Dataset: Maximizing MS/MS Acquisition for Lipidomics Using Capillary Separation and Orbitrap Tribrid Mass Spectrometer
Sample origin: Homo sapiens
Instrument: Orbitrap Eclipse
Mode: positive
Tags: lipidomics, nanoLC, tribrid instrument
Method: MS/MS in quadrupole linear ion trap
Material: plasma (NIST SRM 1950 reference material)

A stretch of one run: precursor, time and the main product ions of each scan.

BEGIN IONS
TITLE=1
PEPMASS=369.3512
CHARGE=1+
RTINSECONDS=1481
54.9860 6
56.9961 17
71.0741 18
73.0310 31
83.0560 4
91.0680 27
101.0240 44
111.0510 84
129.0220 100
147.0211 45
148.9920 11
150.9671 4
167.0000 8
168.9710 5
268.8720 8
285.0091 44
300.9370 6
355.0750 13
END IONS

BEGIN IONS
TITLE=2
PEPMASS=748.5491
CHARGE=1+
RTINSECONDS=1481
81.0720 21
91.0800 17
93.0560 13
94.9730 12
117.0810 12
119.1370 18
121.0870 11
134.9620 12
146.8270 25
157.0431 12
184.0810 100
185.1490 16
359.2151 74
361.1480 23
390.0520 12
390.4470 20
624.5570 31
748.5520 13
END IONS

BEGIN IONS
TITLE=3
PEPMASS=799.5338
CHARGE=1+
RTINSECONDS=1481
86.0161 35
124.8731 14
184.0751 100
185.1380 20
198.0610 33
199.1400 16
339.1200 10
478.4821 14
497.8451 13
502.3590 71
502.9470 16
504.3170 15
527.2200 21
546.1390 10
560.0911 23
575.3691 11
738.9250 10
740.5370 40
END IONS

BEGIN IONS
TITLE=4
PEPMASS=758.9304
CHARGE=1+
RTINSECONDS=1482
87.1040 11
87.9980 8
88.8910 17
95.9400 3
107.0910 2
128.0720 4
183.9260 100
184.8140 45
478.3430 3
496.3960 7
502.3401 3
END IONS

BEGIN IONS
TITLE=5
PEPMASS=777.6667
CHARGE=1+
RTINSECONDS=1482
86.1100 32
124.8920 10
162.9151 7
184.0400 100
208.0331 11
239.2700 6
319.0381 7
337.9510 6
443.0650 8
478.3370 59
502.1520 9
502.4701 39
509.1880 9
518.3591 5
575.4760 17
649.5020 12
664.2670 10
761.3110 6
END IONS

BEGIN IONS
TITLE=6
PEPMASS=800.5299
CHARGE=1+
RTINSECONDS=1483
82.0040 8
86.0510 21
95.1330 9
104.0691 15
109.0321 7
184.1740 100
184.9160 4
203.1001 4
249.2710 6
400.4500 5
441.1400 10
443.2621 11
478.4541 7
479.1450 9
486.8310 7
502.9820 5
741.3370 5
741.7350 4
END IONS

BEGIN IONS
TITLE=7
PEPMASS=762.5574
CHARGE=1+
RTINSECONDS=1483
125.0281 2
184.1400 100
185.0780 52
186.0690 51
187.0591 13
188.0840 2
END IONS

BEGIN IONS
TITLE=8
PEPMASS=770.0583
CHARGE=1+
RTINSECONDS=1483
69.0271 3
71.0831 3
86.1080 18
146.9000 13
184.0081 100
185.1010 4
314.2471 3
478.2070 10
478.5690 6
502.3101 20
503.2730 8
575.6480 5
576.5071 9
597.4051 11
597.7300 3
598.6221 6
721.5620 10
722.5830 9
END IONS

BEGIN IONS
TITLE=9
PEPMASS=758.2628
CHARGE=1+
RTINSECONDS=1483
94.0200 38
99.0060 44
101.0730 6
104.8580 17
106.0600 15
106.9501 26
125.1610 28
125.9690 63
127.9710 55
185.8630 11
313.0380 4
419.2770 6
443.3390 6
478.4141 47
496.4070 100
502.3580 45
520.3700 10
575.5930 47
END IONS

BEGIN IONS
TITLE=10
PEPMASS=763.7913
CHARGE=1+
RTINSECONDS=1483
78.8990 2
81.0350 3
86.1030 14
105.1451 3
117.0201 3
123.0700 3
126.8991 2
184.0600 100
185.1180 40
185.7850 2
186.1051 82
187.0260 34
188.1430 14
188.8760 4
575.5800 7
581.1900 2
623.5010 18
END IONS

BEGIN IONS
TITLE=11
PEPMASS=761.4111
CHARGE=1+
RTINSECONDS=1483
185.0450 100
185.9780 75
187.0011 10
END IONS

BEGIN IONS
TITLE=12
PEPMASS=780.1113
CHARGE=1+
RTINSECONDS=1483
71.0350 3
81.0360 3
86.0800 25
94.9940 2
146.9691 59
183.9820 12
465.2831 5
575.5181 35
597.5530 100
721.5101 31
END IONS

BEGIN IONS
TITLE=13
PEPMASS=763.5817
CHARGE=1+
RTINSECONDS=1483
70.9770 5
81.0320 9
86.0540 8
104.8940 4
108.9790 7
184.0350 100
185.0090 15
185.9611 35
186.9930 21
340.4110 7
439.0261 4
506.4400 4
544.3621 4
623.5391 7
624.4891 62
624.9020 4
625.2410 4
679.9430 4
END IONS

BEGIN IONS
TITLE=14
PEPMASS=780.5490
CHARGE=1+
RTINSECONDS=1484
71.0411 3
81.0770 3
86.1001 22
95.0880 3
109.1090 3
146.9510 58
184.0580 17
465.3141 5
575.5751 35
597.5440 100
721.4850 35
END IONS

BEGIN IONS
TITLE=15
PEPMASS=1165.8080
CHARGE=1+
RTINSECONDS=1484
95.0730 9
104.1200 20
124.9790 12
163.0670 10
184.0070 75
198.1180 9
364.0020 16
365.0300 5
419.4760 11
443.2780 11
478.3250 50
479.3830 11
496.2180 11
497.2550 12
502.3281 100
503.2810 13
575.5811 16
815.5391 8
END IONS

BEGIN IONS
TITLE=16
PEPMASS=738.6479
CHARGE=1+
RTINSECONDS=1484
86.0940 5
124.9670 3
184.0721 100
185.0560 30
186.0130 12
END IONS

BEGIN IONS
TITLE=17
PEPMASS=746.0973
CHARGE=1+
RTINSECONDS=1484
90.9030 11
184.0300 100
286.3571 18
356.9601 14
371.1691 11
415.0271 13
456.1790 11
456.8500 14
490.9491 20
496.1741 10
499.3011 10
512.5340 13
513.9641 14
541.0440 11
563.5790 10
622.4850 37
623.1350 20
704.1460 12
END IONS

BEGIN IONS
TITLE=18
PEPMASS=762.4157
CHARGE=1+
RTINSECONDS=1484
125.0201 2
184.1151 100
185.0271 51
186.0410 53
187.0551 13
188.0760 2
END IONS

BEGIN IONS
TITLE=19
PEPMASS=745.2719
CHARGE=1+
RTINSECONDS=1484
72.9470 3
103.9700 8
146.9331 6
153.1830 2
184.0461 100
185.0121 21
283.2041 4
401.8870 2
422.1081 5
432.8971 2
451.4560 2
490.0270 3
539.9691 4
562.3850 4
621.4930 18
707.8151 4
END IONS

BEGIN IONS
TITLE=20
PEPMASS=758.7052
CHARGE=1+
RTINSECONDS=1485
184.1380 100
185.0570 86
185.9150 79
187.0130 11
END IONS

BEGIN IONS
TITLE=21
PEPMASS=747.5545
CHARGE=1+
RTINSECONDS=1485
81.0650 3
93.0060 4
94.9970 5
109.0110 5
122.0090 4
132.9770 3
146.8530 54
184.1051 100
186.0791 3
413.2540 3
551.2770 3
567.3100 3
597.0580 3
601.3090 10
601.6750 10
623.5041 75
623.9000 13
635.6710 3
END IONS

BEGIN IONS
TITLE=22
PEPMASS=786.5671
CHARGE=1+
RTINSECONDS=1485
125.0731 3
184.0860 100
184.9820 30
186.0361 11
END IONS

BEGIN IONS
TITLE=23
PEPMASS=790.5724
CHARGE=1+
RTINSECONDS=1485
86.0671 9
183.9771 100
185.0211 23
186.0480 16
END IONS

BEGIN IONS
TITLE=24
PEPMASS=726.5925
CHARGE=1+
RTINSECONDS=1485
101.9730 8
171.8170 5
184.0180 12
202.0291 6
240.7970 9
305.1731 6
424.5120 7
457.1330 17
470.0560 6
542.3830 11
543.4810 100
555.5810 6
557.7731 9
570.5790 6
614.4580 6
667.4261 48
667.8600 5
670.5160 5
END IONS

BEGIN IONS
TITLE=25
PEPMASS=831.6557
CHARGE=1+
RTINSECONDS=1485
86.0310 39
146.8860 45
184.0500 75
263.0590 5
340.4220 7
393.2981 5
490.3161 8
494.4590 7
495.7430 5
527.4020 6
626.6271 7
647.7080 5
648.3060 16
648.6310 100
648.9951 21
771.5360 4
772.3621 23
772.7790 16
END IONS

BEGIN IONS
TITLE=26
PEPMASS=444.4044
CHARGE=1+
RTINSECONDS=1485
56.9810 7
71.0680 11
81.0031 3
121.1230 5
139.0910 15
167.1320 2
185.0990 30
203.1451 100
315.1690 3
END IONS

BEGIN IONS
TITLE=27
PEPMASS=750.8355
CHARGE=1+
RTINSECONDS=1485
66.8810 22
84.9670 19
91.1070 16
92.0650 27
95.0100 60
96.9730 18
102.0311 39
110.9570 23
123.0611 21
137.1580 15
161.1200 26
183.9990 100
202.0471 17
205.1110 14
283.2090 36
311.1770 90
609.6070 14
622.3641 25
END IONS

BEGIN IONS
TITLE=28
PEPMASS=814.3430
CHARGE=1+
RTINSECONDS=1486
85.9100 18
175.9381 17
184.0430 100
207.1440 14
213.9681 14
257.7250 13
261.1631 13
320.0690 16
338.0090 44
338.4020 12
355.0231 16
474.0340 24
500.1530 16
502.3050 14
537.2241 16
537.5580 29
756.2770 44
756.6740 28
END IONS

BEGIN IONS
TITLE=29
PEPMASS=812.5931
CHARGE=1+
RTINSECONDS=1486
71.0251 3
81.0100 4
85.9640 12
146.8560 6
147.1690 3
184.0611 100
185.0720 20
186.0820 29
186.8740 6
280.1840 3
515.6260 3
518.1080 3
550.0131 4
630.5690 4
679.7090 6
727.3680 4
754.3610 3
759.7390 5
END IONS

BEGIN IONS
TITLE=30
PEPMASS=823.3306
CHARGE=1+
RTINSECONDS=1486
118.1270 9
184.1101 100
185.1501 15
269.9350 11
291.2370 8
323.7780 12
326.0470 10
328.3100 10
364.0910 15
365.2730 11
441.2530 21
462.3491 11
478.4100 16
519.6791 12
529.0530 14
642.0251 8
726.5380 8
765.3910 18
END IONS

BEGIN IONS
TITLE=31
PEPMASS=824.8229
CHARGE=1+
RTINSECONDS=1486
86.1070 18
125.0150 5
159.0181 3
184.1431 100
184.9600 7
292.2390 6
461.4181 3
478.2570 21
478.7490 4
502.1260 21
502.4680 31
505.1031 7
511.1350 4
520.0790 6
524.4410 4
570.3350 4
780.5700 13
781.1150 5
END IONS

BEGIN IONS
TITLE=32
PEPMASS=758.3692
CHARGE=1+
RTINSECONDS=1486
86.9910 100
95.8890 16
98.1360 52
98.9060 33
101.0530 7
101.9940 5
105.0070 21
106.0570 12
106.9730 20
126.8650 31
127.9690 36
185.8550 8
313.3460 6
478.4100 33
496.3770 70
502.4280 29
520.3670 7
575.6320 26
END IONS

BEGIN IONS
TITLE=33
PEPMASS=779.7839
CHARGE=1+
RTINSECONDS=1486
81.0660 3
85.9731 13
146.9060 5
184.0610 100
185.0821 10
321.1100 3
368.7950 4
472.9490 4
478.2830 2
503.2831 8
525.5441 2
546.7031 4
576.1010 3
576.4400 2
595.4040 4
669.9380 2
695.0970 3
697.6700 4
END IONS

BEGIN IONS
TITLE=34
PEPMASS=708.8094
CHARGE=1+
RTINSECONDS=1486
86.0630 7
89.0740 22
127.1061 3
132.8720 14
175.0510 3
176.9710 6
184.0930 100
185.1210 31
186.1200 10
187.0760 11
283.2300 4
295.0780 4
326.8080 3
327.1390 16
443.4220 3
469.2261 4
513.1690 3
661.1591 4
END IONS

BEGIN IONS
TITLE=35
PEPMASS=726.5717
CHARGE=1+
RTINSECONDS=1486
184.1460 25
211.1630 7
285.8310 8
337.3760 11
385.2020 8
395.3120 6
436.3920 9
521.5511 7
529.4200 9
542.4321 15
543.3790 44
543.7000 48
544.0500 12
563.4620 6
585.4420 10
591.4261 7
666.7730 8
667.5140 100
END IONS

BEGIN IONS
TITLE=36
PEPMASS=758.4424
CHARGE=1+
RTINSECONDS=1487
87.9640 55
88.8930 100
89.9800 3
91.8730 5
94.0950 8
105.0900 14
105.9240 12
107.0830 14
120.1210 3
128.1050 21
185.9330 6
313.1570 3
443.3151 3
478.4380 23
496.4040 50
502.3730 23
520.4060 5
575.5681 17
END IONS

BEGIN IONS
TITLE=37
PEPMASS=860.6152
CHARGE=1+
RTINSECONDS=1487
86.0701 13
125.0330 3
184.0240 100
242.0121 8
282.0070 2
285.9930 6
478.3040 11
502.3240 15
END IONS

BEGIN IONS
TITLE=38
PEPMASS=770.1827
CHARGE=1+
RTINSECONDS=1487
86.0800 11
146.9980 10
184.0350 100
185.0991 5
478.2820 5
479.3770 2
502.3560 9
575.5861 5
576.4100 2
597.4930 9
598.4221 10
721.5020 8
722.6110 3
759.6390 4
END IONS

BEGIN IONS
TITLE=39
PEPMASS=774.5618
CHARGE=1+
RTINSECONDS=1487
71.0291 4
81.0160 10
86.0450 5
95.1320 12
184.0630 100
185.1640 8
197.9850 12
199.0830 5
202.1110 4
224.9991 6
241.2500 6
284.7700 5
315.2540 5
357.1170 5
507.9740 10
509.0640 13
509.4831 5
605.8611 4
END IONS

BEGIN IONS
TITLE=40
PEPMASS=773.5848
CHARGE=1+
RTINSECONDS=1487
86.0290 8
139.0590 2
184.0291 31
185.0720 6
198.1210 100
199.1550 21
221.0891 2
226.0331 5
239.1950 4
295.1020 2
314.3000 10
649.4400 2
756.1440 2
END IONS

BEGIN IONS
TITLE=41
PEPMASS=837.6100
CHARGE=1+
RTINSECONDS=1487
86.0880 9
125.0020 3
184.0311 100
184.9861 36
186.0251 12
END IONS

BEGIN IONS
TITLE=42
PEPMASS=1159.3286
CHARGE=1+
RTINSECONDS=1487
86.0791 32
104.0240 13
436.3870 7
443.2390 12
467.3930 12
478.1780 27
480.5391 9
502.3871 100
511.4770 11
575.5000 7
598.7810 7
687.9570 7
721.5630 14
724.5120 10
780.4960 11
806.8430 6
836.8680 6
1000.2450 9
END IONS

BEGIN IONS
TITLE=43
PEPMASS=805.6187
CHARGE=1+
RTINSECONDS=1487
125.0561 2
147.0150 13
184.0331 100
601.5601 8
623.5390 24
747.5530 8
END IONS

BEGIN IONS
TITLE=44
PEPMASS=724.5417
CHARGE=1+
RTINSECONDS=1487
81.0160 19
95.0640 25
123.1460 32
146.9570 100
148.0030 24
183.9710 77
185.0411 31
186.1351 19
264.1190 24
360.2230 24
361.2300 21
388.4581 22
527.4420 25
578.4620 63
583.4680 47
599.6710 39
600.5720 85
724.5350 32
END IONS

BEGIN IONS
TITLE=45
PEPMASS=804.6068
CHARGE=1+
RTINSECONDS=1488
86.0521 16
147.0210 24
184.1190 34
313.2931 5
489.1951 4
599.5140 9
621.5760 100
745.5990 17
END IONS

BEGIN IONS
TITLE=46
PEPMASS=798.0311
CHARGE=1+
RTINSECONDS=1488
86.1041 24
125.0960 7
159.0260 8
162.9181 16
164.8980 9
184.0801 100
185.0041 35
202.1350 6
469.4540 7
478.6940 7
502.1590 14
502.6620 6
521.4840 8
529.3920 11
558.9370 8
587.8130 11
630.3530 6
682.3700 7
END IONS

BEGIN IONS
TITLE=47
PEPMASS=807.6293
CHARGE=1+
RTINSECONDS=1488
86.1021 12
125.0041 3
146.9810 15
184.1001 100
185.0320 13
602.5500 10
623.5520 4
624.6020 31
748.5510 10
END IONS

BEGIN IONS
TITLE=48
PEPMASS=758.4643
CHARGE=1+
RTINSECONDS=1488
86.9460 38
98.0090 25
104.9350 7
106.0580 6
106.9790 10
119.9650 3
126.1340 11
127.9690 19
183.0960 49
184.0660 100
186.0330 3
313.3120 3
443.3070 2
478.3730 19
496.4220 38
502.3900 18
520.3821 4
575.5520 18
END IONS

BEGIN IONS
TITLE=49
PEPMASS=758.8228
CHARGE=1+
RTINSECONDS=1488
86.9760 47
88.0060 48
88.8820 100
91.9760 4
97.1360 7
98.0730 44
104.9310 10
105.9640 12
107.0620 12
125.8440 36
128.0590 21
182.9080 43
185.8490 6
478.3870 24
496.3970 53
502.3840 23
520.3840 5
575.5200 17
END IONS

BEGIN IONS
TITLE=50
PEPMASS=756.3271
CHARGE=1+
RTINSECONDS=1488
86.1141 4
184.0721 100
185.0831 6
314.3281 10
571.6100 12
END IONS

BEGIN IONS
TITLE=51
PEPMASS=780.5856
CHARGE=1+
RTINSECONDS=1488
71.0961 3
81.0570 2
125.0250 2
146.9971 56
148.0280 3
184.0860 92
185.0311 4
465.2960 3
466.2760 3
575.5991 5
576.6021 34
597.5330 16
598.5190 100
721.5320 4
722.5720 39
END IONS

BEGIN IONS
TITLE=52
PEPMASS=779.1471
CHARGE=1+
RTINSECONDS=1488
86.0570 6
146.8470 10
153.1920 7
163.1000 8
184.1260 100
359.3501 6
382.4131 6
471.9520 21
478.4041 11
479.3191 6
480.1390 8
503.1060 6
513.9451 8
514.8881 6
516.8720 8
540.8141 16
580.8870 15
726.6460 7
END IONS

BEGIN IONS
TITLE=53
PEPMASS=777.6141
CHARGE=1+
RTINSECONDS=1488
86.1091 17
104.1200 3
121.0881 4
124.9050 3
146.9920 3
184.1001 100
185.0670 18
208.0480 17
443.3730 5
478.3101 22
502.2811 15
502.6690 4
570.6891 7
575.5731 9
594.5811 28
595.1810 5
718.5910 16
737.4501 4
END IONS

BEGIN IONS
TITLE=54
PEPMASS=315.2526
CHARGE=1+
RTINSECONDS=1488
54.9310 41
57.0000 34
68.9580 16
71.0380 32
91.1230 60
92.1100 28
93.0520 19
97.0321 21
111.0890 21
121.1230 54
139.1010 95
148.9500 34
149.9611 18
151.0441 17
185.0510 29
203.1151 100
225.1150 17
226.0930 47
END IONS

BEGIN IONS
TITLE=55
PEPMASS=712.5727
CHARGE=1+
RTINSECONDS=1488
182.9860 5
184.0040 100
205.0831 8
298.0750 4
384.7140 8
423.7131 5
428.9420 4
431.0800 10
438.6790 7
451.0130 5
466.0890 7
483.3270 10
494.3511 7
529.3860 12
537.4501 7
571.5760 7
623.4391 5
639.3380 5
END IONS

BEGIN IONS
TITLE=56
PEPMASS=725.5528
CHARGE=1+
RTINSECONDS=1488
83.9701 3
87.0390 2
97.1091 3
146.8841 12
184.0200 8
216.0971 3
216.7810 3
264.1450 3
338.0810 4
485.3700 3
499.4171 3
502.3330 6
520.4700 3
542.5051 100
542.9380 9
584.5350 8
613.5440 3
666.5801 87
END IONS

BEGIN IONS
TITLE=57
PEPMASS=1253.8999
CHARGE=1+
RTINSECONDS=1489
104.0840 7
124.9750 8
184.1490 100
185.0561 7
343.3800 3
372.8120 3
478.1010 14
496.3760 9
496.7870 4
497.5731 2
510.4810 6
519.7850 3
533.2620 3
563.8490 3
758.5131 5
759.6140 10
783.9651 4
806.2430 3
END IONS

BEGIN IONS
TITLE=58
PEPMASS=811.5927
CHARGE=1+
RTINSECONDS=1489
86.0831 7
125.0790 3
184.0311 100
185.0570 36
186.0760 21
187.0921 3
END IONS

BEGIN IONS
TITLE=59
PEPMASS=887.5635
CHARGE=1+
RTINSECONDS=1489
86.0120 36
104.0911 18
184.1030 34
241.9230 23
243.0420 25
269.2340 16
282.8930 22
286.8780 28
287.2600 17
341.0691 15
341.4081 20
443.4270 16
502.3191 100
503.4640 31
504.3481 71
505.2830 20
627.5151 34
841.5720 31
END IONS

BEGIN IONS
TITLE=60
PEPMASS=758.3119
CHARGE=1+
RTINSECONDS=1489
86.8750 15
95.1110 2
95.8920 3
97.0510 2
104.8500 3
183.1010 17
183.7760 100
478.4060 6
496.4080 13
502.3890 6
575.5900 6
END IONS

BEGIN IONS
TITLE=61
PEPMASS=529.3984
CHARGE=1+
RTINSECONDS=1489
86.1090 4
102.0830 3
104.1011 70
184.0760 100
346.3270 3
473.2300 6
511.3920 17
END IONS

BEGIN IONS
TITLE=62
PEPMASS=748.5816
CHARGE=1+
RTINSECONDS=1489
81.0540 8
93.0250 5
95.0690 9
102.1201 57
119.1280 6
121.1210 5
146.9560 54
184.0950 100
185.1351 5
359.2501 22
361.2570 11
388.2971 5
390.2801 10
591.4330 6
602.5510 22
623.5220 4
624.5590 75
647.5140 5
END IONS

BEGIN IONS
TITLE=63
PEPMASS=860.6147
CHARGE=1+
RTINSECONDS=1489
86.1110 29
124.9560 8
184.0650 100
185.1150 23
243.0130 7
243.9720 18
261.8470 6
264.2440 18
286.9861 7
287.7890 6
288.1330 6
478.2580 26
479.2340 14
502.3741 47
503.2950 14
520.4910 12
757.4520 6
816.5570 10
END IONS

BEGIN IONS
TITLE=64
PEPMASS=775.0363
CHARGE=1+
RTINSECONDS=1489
184.1251 100
299.0030 19
323.0361 20
385.7830 44
401.7100 19
442.7660 46
453.8281 24
470.1230 26
484.7131 41
511.8071 83
515.7570 43
543.9581 33
557.3050 22
560.3531 25
580.0600 39
592.9510 36
607.0361 32
716.8901 34
END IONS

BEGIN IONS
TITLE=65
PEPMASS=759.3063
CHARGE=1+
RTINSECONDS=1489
183.9830 100
185.9780 3
479.4141 2
496.4340 4
497.4211 5
503.3800 3
576.6091 3
END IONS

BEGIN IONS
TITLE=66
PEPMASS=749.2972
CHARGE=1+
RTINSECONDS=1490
81.0921 2
95.0370 2
102.0810 14
146.8931 8
183.9870 19
286.2680 37
603.5800 3
625.6130 11
732.2950 100
END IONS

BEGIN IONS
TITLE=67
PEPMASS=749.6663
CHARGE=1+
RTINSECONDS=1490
81.1100 6
95.0701 5
102.1230 50
103.0770 7
135.0540 3
146.9241 27
184.0500 100
185.0260 17
286.2340 29
359.3160 7
360.2301 5
362.3300 5
389.3040 3
390.2541 5
391.2480 4
603.5320 10
625.5200 33
732.3660 64
END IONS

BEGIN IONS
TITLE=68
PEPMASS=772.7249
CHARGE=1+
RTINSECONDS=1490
146.9211 5
184.0320 100
185.0331 12
186.1181 3
198.1610 39
648.5651 10
END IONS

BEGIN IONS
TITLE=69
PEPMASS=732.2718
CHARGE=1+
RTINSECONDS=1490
86.0620 4
184.0181 100
286.3170 28
732.2790 29
END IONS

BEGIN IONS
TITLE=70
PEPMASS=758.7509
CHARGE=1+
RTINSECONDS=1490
86.9560 26
96.0200 9
96.9990 3
97.9120 10
104.8780 8
106.9180 11
127.8900 17
183.1510 100
185.7790 6
419.2891 2
443.3030 2
478.3460 18
496.4090 41
502.3820 18
520.3790 4
575.5510 20
END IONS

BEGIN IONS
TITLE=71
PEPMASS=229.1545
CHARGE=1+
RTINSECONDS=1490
42.9080 9
54.9770 45
57.0010 17
69.0900 100
70.9501 13
73.0071 21
81.1170 14
83.0620 26
88.0480 54
95.0711 21
96.9961 24
105.0371 12
108.0550 26
108.9840 21
114.0680 94
142.0020 12
150.9270 25
173.1080 15
END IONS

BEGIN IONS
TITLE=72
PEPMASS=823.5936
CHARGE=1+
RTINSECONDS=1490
86.0711 13
87.0290 3
124.9940 3
162.9540 10
184.0860 100
185.0231 32
185.9920 18
640.5070 2
764.4631 10
823.5820 6
END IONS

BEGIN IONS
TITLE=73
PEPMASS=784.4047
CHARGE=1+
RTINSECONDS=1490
87.0540 100
87.8770 57
94.9310 3
96.0010 13
98.0850 16
104.9190 14
105.9350 12
106.9480 12
182.9710 66
185.9890 5
339.2120 3
443.2950 2
445.2460 2
502.3940 20
504.4150 21
520.3960 8
522.4600 40
601.6610 19
END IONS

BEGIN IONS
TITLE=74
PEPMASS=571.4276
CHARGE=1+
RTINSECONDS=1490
66.9681 4
69.0691 7
71.0530 7
71.9350 3
80.9830 7
83.0370 5
85.1051 6
95.0961 9
96.0450 5
97.0350 4
109.0671 8
123.0951 3
225.2760 4
226.1451 6
273.2970 5
403.2281 12
459.3541 100
515.3701 57
END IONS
